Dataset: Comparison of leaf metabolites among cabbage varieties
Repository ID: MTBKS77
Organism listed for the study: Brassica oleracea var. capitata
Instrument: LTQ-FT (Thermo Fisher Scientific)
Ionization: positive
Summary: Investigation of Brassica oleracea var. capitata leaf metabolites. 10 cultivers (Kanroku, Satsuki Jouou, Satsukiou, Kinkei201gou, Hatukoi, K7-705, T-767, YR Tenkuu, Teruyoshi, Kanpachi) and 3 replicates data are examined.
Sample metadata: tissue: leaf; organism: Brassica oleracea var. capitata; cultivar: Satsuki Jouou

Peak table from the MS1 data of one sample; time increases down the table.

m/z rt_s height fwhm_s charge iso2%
1102.617 101 1.0e4 15 - -
265.952 101 1.0e4 20 - -
829.391 103 7.3e3 9 - -
834.410 104 4.2e4 6 2 -
1360.762 104 3.8e4 15 2 -
1114.555 104 3.5e4 6 2 -
380.032 104 3.3e4 20 - -
641.271 104 3.0e4 9 - -
269.948 104 2.0e4 21 - -
657.266 104 1.9e4 13 - -
309.986 104 1.9e4 6 - -
1104.708 104 1.8e4 15 - -
579.271 104 1.7e4 6 - -
1102.637 104 1.7e4 8 - -
1124.722 104 1.4e4 100 - -
608.275 104 1.3e4 13 - -
1101.770 104 1.2e4 15 - -
1080.889 104 1.1e4 23 - -
1101.559 104 1.0e4 16 - -
1220.569 104 9.9e3 8 - -
1233.551 104 8.1e3 8 - -
611.264 104 7.4e3 25 - -
235.174 104 7.4e3 16 - -
1361.328 104 7.0e3 15 - -
265.954 115 2.6e4 8 - -
235.179 116 5.6e4 12 - -
625.276 116 5.5e4 6 1 -
610.260 116 5.3e4 6 - -
1361.764 116 4.6e4 6 - -
1360.759 116 3.2e4 6 - -
311.992 116 2.9e4 6 - -
380.032 116 2.9e4 6 - -
312.998 116 2.5e4 6 - -
641.271 116 2.3e4 6 - -
810.956 116 2.1e4 6 - -
269.948 116 1.9e4 5 - -
811.440 116 1.8e4 6 - -
818.370 116 1.7e4 6 2 -
818.397 116 1.7e4 8 - -
1495.735 116 1.6e4 8 - -
